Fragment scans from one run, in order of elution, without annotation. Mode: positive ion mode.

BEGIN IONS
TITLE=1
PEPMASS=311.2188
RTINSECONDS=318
105.8451 213
107.9440 360
123.0432 352
139.0389 279
182.1035 98
187.1497 401
208.1189 352
217.1854 459
223.2072 450
232.1350 311
249.2133 319
259.0934 418
277.2118 401
278.1172 131
294.2822 352
295.2169 369
309.1278 82
309.1642 410
309.2010 221
309.2503 123
311.2202 999
END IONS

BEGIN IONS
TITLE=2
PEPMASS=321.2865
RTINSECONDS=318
95.0572 193
112.0865 221
155.0017 189
175.0424 127
193.1573 240
200.1402 193
218.9400 198
232.9454 141
241.1142 155
265.1578 94
265.1870 108
275.2073 160
276.8044 160
278.1039 155
279.1538 203
279.2269 141
301.2906 189
303.1763 137
303.2353 170
319.1458 132
319.1840 207
321.2854 999
END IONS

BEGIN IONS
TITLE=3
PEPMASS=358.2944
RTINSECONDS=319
95.0843 87
104.0691 81
109.0740 70
113.1078 111
129.0990 123
130.0818 105
147.1111 95
158.0370 70
160.0752 85
176.1106 91
195.1124 111
209.1856 87
230.0565 75
283.1586 99
294.2686 85
299.1182 105
299.2264 177
322.0181 81
340.2812 70
342.2372 72
356.1838 75
358.2952 999
END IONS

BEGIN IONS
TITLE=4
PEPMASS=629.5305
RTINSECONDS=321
110.0740 187
165.0923 172
187.8720 318
265.1417 192
306.1920 303
327.2465 172
332.3900 161
337.1129 172
344.2651 999
346.0809 166
352.2807 172
417.2278 187
437.1737 161
518.9132 161
551.4388 197
567.4724 232
613.0970 262
618.9952 212
626.1313 343
626.7839 247
627.1577 222
627.3472 363
END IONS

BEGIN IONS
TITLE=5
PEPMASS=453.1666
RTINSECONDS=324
95.0941 119
117.0705 90
143.1072 87
226.9546 109
227.1626 95
228.1766 122
228.9981 119
231.1264 90
281.1559 98
363.2578 106
370.2979 90
387.2097 101
390.2610 101
398.2834 109
413.2652 122
417.1057 103
435.2697 103
436.2751 98
450.6549 114
451.2381 117
451.3269 93
453.1654 999
END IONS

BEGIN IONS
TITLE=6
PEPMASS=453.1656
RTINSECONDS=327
120.0569 245
122.0738 193
175.1111 229
189.1127 203
241.1052 156
243.2206 229
275.2181 146
297.2247 203
311.2488 177
312.8555 260
313.2393 270
326.9731 224
339.2139 177
413.2695 229
450.2455 182
450.3046 260
450.8427 187
450.8733 172
451.1508 151
451.2596 146
451.3145 193
453.1675 999
END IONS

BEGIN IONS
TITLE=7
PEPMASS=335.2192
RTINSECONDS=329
120.0874 78
121.0403 74
171.8891 80
180.9532 70
197.0578 64
207.9066 106
215.1810 56
221.1219 78
223.1628 58
226.8288 92
235.1256 110
263.1879 96
267.1613 88
271.8500 68
275.9509 58
280.0258 92
280.7224 62
289.1684 94
304.9326 76
317.2394 60
333.1960 72
335.2187 999
END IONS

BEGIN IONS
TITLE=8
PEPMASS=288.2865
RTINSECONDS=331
139.1494 257
145.0975 185
180.0361 245
197.1305 269
202.1841 245
217.0037 269
226.2537 156
233.0914 144
236.2503 389
240.2758 191
241.2411 263
247.1347 263
249.1468 227
249.1859 233
252.2674 317
253.2800 179
254.2374 263
256.1292 269
269.9926 251
270.2804 999
271.2623 317
286.1843 287
END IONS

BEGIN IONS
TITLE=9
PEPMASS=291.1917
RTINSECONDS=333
90.9803 139
102.0888 104
108.0888 167
115.0678 129
126.0641 126
141.1024 139
142.1493 120
150.1147 161
165.1613 148
177.0892 110
195.7997 173
211.2054 117
220.9365 129
221.9394 120
225.2697 180
254.3039 110
266.9953 154
271.1612 123
271.2726 135
273.1707 123
289.1730 224
291.1885 999
END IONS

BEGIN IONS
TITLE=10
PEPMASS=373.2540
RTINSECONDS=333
112.9914 534
129.0989 657
133.1005 534
211.0811 465
220.8082 520
261.1993 698
263.1910 547
268.2687 917
277.1655 547
309.2013 602
311.1292 438
312.2501 684
331.2224 547
332.9670 123
333.1414 438
335.1241 315
358.2376 698
362.1812 616
362.7003 109
370.2958 589
371.3019 903
373.2544 999
END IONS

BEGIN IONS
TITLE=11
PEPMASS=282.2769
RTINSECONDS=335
80.0691 43
95.0863 70
98.0947 56
105.8841 60
170.0126 64
175.1453 52
176.1476 51
198.8949 17
235.2019 50
238.1750 37
241.1576 47
243.2360 71
252.2863 89
253.2764 47
264.2723 48
265.2714 33
267.2427 43
268.1675 70
268.8132 23
278.2269 20
279.7362 42
282.2785 999
END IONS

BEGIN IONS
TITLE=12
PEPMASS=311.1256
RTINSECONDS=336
115.0510 34
132.1173 26
141.0713 35
141.0930 36
142.9380 143
144.9393 32
151.0723 26
170.0726 29
173.1334 28
175.9205 27
212.1669 29
225.1055 29
227.0704 48
248.1338 34
271.2695 31
274.2212 29
278.2103 26
292.2394 33
296.2957 61
309.1210 34
309.2059 41
311.1265 999
END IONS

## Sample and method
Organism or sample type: Homo sapiens
Mass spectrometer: maXis
Preparation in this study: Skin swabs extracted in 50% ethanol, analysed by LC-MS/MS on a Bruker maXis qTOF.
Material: facial skin swab
Time: day 10
Project: 3D molecular analysis of skin surface Time Course -man-Face. MS/MS Data
